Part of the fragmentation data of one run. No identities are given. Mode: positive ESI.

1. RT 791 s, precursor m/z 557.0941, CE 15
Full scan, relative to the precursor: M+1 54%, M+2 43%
# Abundant (over 40%)
557.093 / 200.859 / 158.962
# Less abundant (10 to 40%)
555.458 / 551.566 / 539.412 / 447.283 / 303.967 / 226.956 / 135.119

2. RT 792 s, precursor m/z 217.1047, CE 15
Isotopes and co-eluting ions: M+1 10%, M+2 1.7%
# Abundant (over 40%)
193.072 / 177.047 / 175.101 / 158.071 / 143.073 / 134.098 / 134.091 / 133.066 / 105.073
# Less abundant (10 to 40%)
112.079

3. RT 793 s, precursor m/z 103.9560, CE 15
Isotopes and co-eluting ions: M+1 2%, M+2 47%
# Abundant (over 40%)
101.110

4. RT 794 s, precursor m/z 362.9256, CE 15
# Abundant (over 40%)
325.718 / 324.922 / 316.184 / 303.364 / 248.203 / 242.096 / 226.072 / 198.072 / 171.078 / 155.054

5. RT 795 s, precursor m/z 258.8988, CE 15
# Abundant (over 40%)
242.120 / 235.108 / 214.161 / 196.855 / 176.123 / 176.116 / 172.118 / 146.099 / 137.113 / 104.049

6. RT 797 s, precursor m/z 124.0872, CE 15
# Abundant (over 40%)
124.085 / 117.120
# Less abundant (10 to 40%)
121.128 / 121.051 / 114.955 / 108.009 / 107.964 / 106.887 / 103.096 / 102.099

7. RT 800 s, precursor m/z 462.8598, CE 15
# Abundant (over 40%)
391.197 / 302.749 / 257.147 / 211.104 / 176.999 / 176.079 / 122.926
# Less abundant (10 to 40%)
304.991 / 128.952 / 123.942

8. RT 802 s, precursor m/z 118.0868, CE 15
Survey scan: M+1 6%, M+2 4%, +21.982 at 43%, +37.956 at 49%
# Abundant (over 40%)
104.703

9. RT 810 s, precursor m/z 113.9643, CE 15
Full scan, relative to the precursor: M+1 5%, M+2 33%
# Abundant (over 40%)
108.811 / 107.538 / 106.245 / 105.297 / 103.179 / 102.270 / 102.132 / 102.083 / 100.842

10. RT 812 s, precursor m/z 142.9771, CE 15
# Abundant (over 40%)
130.793 / 104.953 / 102.014

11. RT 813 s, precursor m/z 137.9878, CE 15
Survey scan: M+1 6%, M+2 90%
# Abundant (over 40%)
133.075 / 129.147 / 119.139 / 112.962 / 109.074 / 106.009 / 101.037
# Less abundant (10 to 40%)
127.920 / 121.028 / 108.082

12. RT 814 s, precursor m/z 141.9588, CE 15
# Abundant (over 40%)
119.885
# Less abundant (10 to 40%)
103.955 / 102.955 / 102.014 / 101.957

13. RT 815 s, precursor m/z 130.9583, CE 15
# Abundant (over 40%)
100.958

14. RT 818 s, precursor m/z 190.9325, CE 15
# Abundant (over 40%)
143.130 / 136.046 / 115.967
# Less abundant (10 to 40%)
173.953 / 173.125 / 152.132 / 151.951 / 151.924 / 112.860 / 107.048

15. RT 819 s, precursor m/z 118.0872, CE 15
# Abundant (over 40%)
114.347

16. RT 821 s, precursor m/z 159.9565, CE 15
# Abundant (over 40%)
132.020
# Less abundant (10 to 40%)
151.181 / 140.984 / 117.028 / 116.872 / 114.908 / 114.902 / 110.032 / 108.975

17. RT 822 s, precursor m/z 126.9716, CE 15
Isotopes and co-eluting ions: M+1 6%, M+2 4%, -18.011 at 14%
# Abundant (over 40%)
121.077
# Low abundance (up to 10%)
121.122 / 120.774

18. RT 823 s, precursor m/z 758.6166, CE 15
# Abundant (over 40%)
502.687 / 373.155 / 228.782
# Less abundant (10 to 40%)
738.291 / 668.038 / 634.823 / 616.146 / 569.692 / 498.656 / 400.904

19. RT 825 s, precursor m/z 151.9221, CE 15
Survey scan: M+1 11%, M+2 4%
# Abundant (over 40%)
148.898 / 113.963
# Less abundant (10 to 40%)
148.119 / 140.970 / 139.889 / 139.073 / 129.165 / 125.967 / 121.047 / 119.136

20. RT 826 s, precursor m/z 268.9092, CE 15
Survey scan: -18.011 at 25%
# Abundant (over 40%)
132.906 / 132.901
# Less abundant (10 to 40%)
242.841 / 213.114 / 210.878 / 184.949 / 166.933 / 158.927 / 133.907 / 121.061

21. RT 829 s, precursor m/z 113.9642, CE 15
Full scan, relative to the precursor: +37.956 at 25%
# Abundant (over 40%)
112.095 / 111.947 / 110.102 / 103.115

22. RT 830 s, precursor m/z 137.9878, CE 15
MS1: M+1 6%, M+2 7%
# Abundant (over 40%)
114.407
# Less abundant (10 to 40%)
111.019 / 100.956 / 100.934

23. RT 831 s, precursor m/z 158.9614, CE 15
# Abundant (over 40%)
131.085

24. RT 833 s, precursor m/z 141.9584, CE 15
# Abundant (over 40%)
135.077 / 118.851 / 110.132

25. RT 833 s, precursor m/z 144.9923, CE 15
# Abundant (over 40%)
133.822 / 122.237

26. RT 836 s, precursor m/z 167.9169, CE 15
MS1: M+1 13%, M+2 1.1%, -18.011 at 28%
# Abundant (over 40%)
112.956
# Less abundant (10 to 40%)
163.860 / 153.070 / 130.971

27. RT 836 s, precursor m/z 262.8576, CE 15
# Abundant (over 40%)
198.938 / 169.935 / 151.920 / 150.917
# Less abundant (10 to 40%)
200.925 / 188.864 / 174.936 / 150.940 / 133.910 / 131.917

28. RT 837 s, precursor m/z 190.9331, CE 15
# Abundant (over 40%)
150.916 / 138.066 / 107.048 / 103.880 / 100.932
# Less abundant (10 to 40%)
189.172 / 178.068 / 151.868 / 135.046 / 118.001

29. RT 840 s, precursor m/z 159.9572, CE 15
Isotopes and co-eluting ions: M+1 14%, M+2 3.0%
# Abundant (over 40%)
134.062 / 128.061

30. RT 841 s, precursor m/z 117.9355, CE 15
# Abundant (over 40%)
114.108 / 110.860 / 109.851

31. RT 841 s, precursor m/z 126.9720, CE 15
# Abundant (over 40%)
117.957 / 115.075 / 105.842

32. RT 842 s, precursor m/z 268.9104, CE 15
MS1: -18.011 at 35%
# Abundant (over 40%)
248.184 / 192.912 / 192.872 / 189.961 / 177.870 / 169.921 / 155.863 / 152.903 / 132.904 / 114.954

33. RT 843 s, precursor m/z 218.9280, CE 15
# Abundant (over 40%)
194.944 / 168.923 / 159.080 / 148.089 / 137.060 / 136.931
# Less abundant (10 to 40%)
151.924 / 147.079 / 147.042 / 132.919

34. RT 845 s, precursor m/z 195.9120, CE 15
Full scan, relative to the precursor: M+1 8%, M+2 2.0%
# Abundant (over 40%)
175.932 / 175.213 / 144.917 / 122.948 / 114.935 / 113.963
# Less abundant (10 to 40%)
159.906 / 140.961 / 137.831 / 126.066

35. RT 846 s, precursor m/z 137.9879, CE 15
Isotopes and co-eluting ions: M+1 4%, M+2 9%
# Abundant (over 40%)
126.398

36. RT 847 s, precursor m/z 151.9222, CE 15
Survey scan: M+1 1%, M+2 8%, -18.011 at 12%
# Abundant (over 40%)
113.968

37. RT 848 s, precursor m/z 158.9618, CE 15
# Abundant (over 40%)
106.720 / 103.007

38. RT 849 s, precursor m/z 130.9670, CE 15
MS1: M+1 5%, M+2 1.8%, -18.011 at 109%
# Abundant (over 40%)
121.656 / 107.991 / 103.711 / 102.689

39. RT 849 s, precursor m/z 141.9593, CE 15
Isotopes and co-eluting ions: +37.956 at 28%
# Abundant (over 40%)
141.420

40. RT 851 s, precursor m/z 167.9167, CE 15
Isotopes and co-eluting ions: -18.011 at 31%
# Abundant (over 40%)
152.061 / 113.965

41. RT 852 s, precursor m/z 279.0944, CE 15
# Abundant (over 40%)
279.091 / 209.875 / 201.045 / 194.095 / 167.914 / 151.922 / 149.906 / 133.913 / 132.903
# Less abundant (10 to 40%)
202.050

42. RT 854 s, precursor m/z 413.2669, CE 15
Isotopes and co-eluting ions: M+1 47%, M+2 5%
# Abundant (over 40%)
413.264 / 356.776 / 350.840 / 324.303 / 321.796 / 311.835 / 309.862 / 282.815 / 248.838 / 190.874

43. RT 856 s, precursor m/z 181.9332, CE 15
# Abundant (over 40%)
141.919 / 130.954
# Less abundant (10 to 40%)
167.446

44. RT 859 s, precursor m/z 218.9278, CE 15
# Abundant (over 40%)
190.921 / 163.074 / 156.959 / 136.933 / 118.923 / 116.931
# Less abundant (10 to 40%)
182.991 / 177.094 / 133.914 / 129.964

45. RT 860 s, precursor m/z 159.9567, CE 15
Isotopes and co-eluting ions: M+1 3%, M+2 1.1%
# Abundant (over 40%)
158.073 / 143.838 / 117.059 / 116.974 / 112.916 / 104.978
# Less abundant (10 to 40%)
155.168 / 130.882 / 111.983

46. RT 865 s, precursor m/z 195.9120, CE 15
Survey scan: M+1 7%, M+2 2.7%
# Abundant (over 40%)
188.818 / 181.063 / 169.941 / 163.030 / 156.970 / 144.094 / 140.961 / 139.877 / 132.907 / 125.938

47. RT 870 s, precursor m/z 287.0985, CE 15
# Abundant (over 40%)
229.873 / 227.888 / 209.873
# Less abundant (10 to 40%)
269.730 / 200.856 / 198.931 / 190.932 / 154.888 / 150.914 / 111.913

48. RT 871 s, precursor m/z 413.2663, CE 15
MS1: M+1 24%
# Abundant (over 40%)
395.379 / 327.776 / 325.816 / 310.939 / 293.822 / 288.693 / 276.830 / 274.316 / 197.890 / 171.006

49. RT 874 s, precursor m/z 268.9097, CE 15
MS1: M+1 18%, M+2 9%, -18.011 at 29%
# Abundant (over 40%)
264.155 / 224.742 / 195.910 / 188.881 / 186.937 / 178.908 / 169.019 / 167.871 / 149.907 / 118.066

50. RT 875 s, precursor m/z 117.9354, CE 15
# Abundant (over 40%)
115.055

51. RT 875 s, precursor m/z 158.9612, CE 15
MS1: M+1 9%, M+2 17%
# Abundant (over 40%)
117.071

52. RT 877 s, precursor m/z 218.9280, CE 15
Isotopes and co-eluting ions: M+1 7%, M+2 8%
# Abundant (over 40%)
207.033 / 196.921 / 190.938 / 156.979 / 151.918 / 136.935 / 131.915 / 129.968 / 118.922

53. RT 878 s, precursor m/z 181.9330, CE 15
# Abundant (over 40%)
180.409

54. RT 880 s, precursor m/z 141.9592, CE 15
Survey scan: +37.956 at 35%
# Abundant (over 40%)
135.093 / 133.866 / 113.858 / 102.054
# Less abundant (10 to 40%)
127.156 / 120.991 / 109.061

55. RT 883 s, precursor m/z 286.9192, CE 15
# Abundant (over 40%)
227.883 / 209.873
# Less abundant (10 to 40%)
254.110 / 209.868 / 202.860 / 192.913 / 166.936 / 147.044 / 132.904 / 111.893

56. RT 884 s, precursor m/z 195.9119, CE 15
# Abundant (over 40%)
179.907 / 176.792 / 159.997 / 125.156 / 118.923 / 118.919
# Less abundant (10 to 40%)
185.116 / 179.970 / 127.887 / 111.063

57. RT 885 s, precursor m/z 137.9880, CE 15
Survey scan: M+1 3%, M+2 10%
# Abundant (over 40%)
136.423 / 113.884 / 102.725

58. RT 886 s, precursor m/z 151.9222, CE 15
# Abundant (over 40%)
114.041

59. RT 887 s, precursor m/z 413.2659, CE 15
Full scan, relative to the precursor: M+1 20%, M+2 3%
# Abundant (over 40%)
373.805 / 368.839 / 296.821 / 275.805 / 257.225 / 248.825 / 247.839 / 221.062 / 213.006 / 186.040

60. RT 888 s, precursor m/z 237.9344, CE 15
# Abundant (over 40%)
167.916 / 150.915 / 133.911 / 132.903 / 119.875
# Less abundant (10 to 40%)
199.097 / 198.190 / 183.098 / 169.921 / 116.943

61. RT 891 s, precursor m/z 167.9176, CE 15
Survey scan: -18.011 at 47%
# Abundant (over 40%)
152.062

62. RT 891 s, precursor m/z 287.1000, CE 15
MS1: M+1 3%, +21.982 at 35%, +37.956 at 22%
# Abundant (over 40%)
209.874 / 132.903
# Less abundant (10 to 40%)
245.947 / 227.884 / 212.091 / 211.867 / 201.886 / 166.943 / 150.916 / 118.900

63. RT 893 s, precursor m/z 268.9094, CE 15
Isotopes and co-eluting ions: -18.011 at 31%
# Abundant (over 40%)
230.892 / 228.889 / 213.146 / 208.890 / 197.096 / 190.868 / 166.933 / 150.918 / 120.954 / 109.080

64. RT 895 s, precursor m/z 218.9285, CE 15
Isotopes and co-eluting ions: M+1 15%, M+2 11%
# Abundant (over 40%)
136.931 / 123.045 / 118.920
# Less abundant (10 to 40%)
217.084 / 213.230 / 204.079 / 178.047 / 154.998 / 117.068 / 116.950

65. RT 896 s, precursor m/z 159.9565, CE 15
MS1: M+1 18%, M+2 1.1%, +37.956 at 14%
# Abundant (over 40%)
157.823 / 149.954 / 147.838 / 143.072 / 128.924 / 117.853 / 114.958

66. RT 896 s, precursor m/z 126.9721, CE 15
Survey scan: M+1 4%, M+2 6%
# Abundant (over 40%)
126.209

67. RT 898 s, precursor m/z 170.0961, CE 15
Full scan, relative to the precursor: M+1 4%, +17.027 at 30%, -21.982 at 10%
# Abundant (over 40%)
170.095 / 118.920

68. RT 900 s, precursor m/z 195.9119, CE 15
# Abundant (over 40%)
194.116 / 193.925 / 179.800 / 167.798 / 153.061 / 138.965 / 138.041
# Less abundant (10 to 40%)
182.094 / 168.974 / 159.083

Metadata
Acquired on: Waters SYNAPT G2-S
